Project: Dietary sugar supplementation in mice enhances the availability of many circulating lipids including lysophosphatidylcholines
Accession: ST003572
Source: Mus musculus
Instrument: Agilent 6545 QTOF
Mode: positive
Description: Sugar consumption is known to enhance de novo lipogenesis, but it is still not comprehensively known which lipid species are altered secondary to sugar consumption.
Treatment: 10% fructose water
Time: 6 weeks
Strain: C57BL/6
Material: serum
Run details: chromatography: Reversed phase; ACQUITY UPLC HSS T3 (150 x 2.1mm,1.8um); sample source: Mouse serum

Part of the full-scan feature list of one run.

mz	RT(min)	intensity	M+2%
528.4	9.60	3.2e2	-
682.8	9.60	3.1e2	-
848.5	9.60	3.1e2	-
224.9	9.60	3.0e2	-
1166.7	9.61	3.6e2	-
832.6	9.61	5.6e2	-
892.5	9.62	3.3e2	-
703.5	9.62	2.8e2	-
748.8	9.63	5.8e2	-
858.7	9.63	3.9e2	-
456.8	9.66	3.3e2	-
748.7	9.67	5.0e2	-
1144.7	9.67	2.9e2	-
848.5	9.71	3.1e2	-
682.8	9.71	2.8e2	-
448.4	9.72	3.6e2	-
792.8	9.73	6.3e2	-
726.8	9.74	3.3e2	-
265.3	9.74	3.1e2	-
864.5	9.74	3.0e2	-
632.8	9.75	3.5e2	-
788.6	9.76	5.6e2	-
453.3	9.76	3.5e2	-
453.2	9.77	4.1e2	-
738.4	9.79	1.0e3	-
540.3	9.79	4.9e2	-
224.9	9.79	3.5e2	-
214.9	9.79	3.0e2	-
554.3	9.80	3.2e2	-
654.3	9.81	1.5e3	-
637.4	9.81	4.6e2	-
484.4	9.81	3.0e2	-
724.4	9.81	1.5e3	-
748.8	9.81	5.8e2	-
659.3	9.81	5.5e2	-
748.8	9.85	5.8e2	-
744.6	9.86	4.5e2	-
792.8	9.89	7.2e2	-
703.5	9.89	4.0e2	-
1144.7	9.89	2.4e2	-
681.5	9.90	4.9e2	-
408.3	9.90	3.0e2	-
748.8	9.91	6.3e2	-
616.5	9.91	3.9e2	-
224.9	9.93	3.0e2	-
858.7	9.94	3.1e2	-
848.5	9.95	3.6e2	-
632.8	9.95	3.4e2	-
672.4	9.95	2.5e2	-
638.8	9.97	8.2e2	-
716.4	9.97	3.1e2	-
704.5	9.98	3.6e2	-
924.8	9.99	3.1e2	-
678.5	9.99	2.7e2	-
892.5	10.00	3.6e2	-
682.8	10.00	2.9e2	-
700.6	10.00	5.1e2	-
610.8	10.00	4.1e2	-
298.3	10.00	3.7e2	-
257.3	10.00	3.1e2	-
660.0	10.04	3.1e2	-
638.0	10.07	3.4e2	-
748.8	10.09	6.8e2	-
792.8	10.09	6.8e2	-
616.0	10.11	4.1e2	-
792.1	10.12	3.0e2	-
1034.7	10.12	2.4e2	-
725.5	10.15	3.0e2	-
791.6	10.15	4.6e2	-
682.8	10.15	3.5e2	-
453.3	10.16	3.9e2	-
654.8	10.16	2.5e2	-
430.4	10.17	1.0e3	-
431.3	10.17	9.0e2	-
409.3	10.17	6.9e2	-
656.5	10.18	4.5e2	-
769.5	10.19	5.9e2	-
748.8	10.20	8.0e2	-
305.3	10.20	7.5e2	-
257.2	10.20	5.2e2	-
278.2	10.20	5.0e2	-
770.1	10.20	3.8e2	-
458.4	10.20	6.7e2	-
1012.7	10.20	4.3e2	-
302.2	10.21	5.7e2	-
610.8	10.21	5.3e2	-
326.3	10.21	4.0e2	-
250.2	10.21	3.5e2	-
434.8	10.22	6.1e2	-
279.2	10.22	4.7e2	-
616.8	10.23	1.3e3	-
792.8	10.23	1.1e3	-
748.8	10.23	9.6e2	-
968.8	10.23	7.5e2	-
990.7	10.23	5.9e2	-
265.3	10.23	5.8e2	-
412.9	10.23	5.4e2	-
236.9	10.23	5.3e2	-
836.8	10.23	4.6e2	-
1144.7	10.23	4.3e2	-
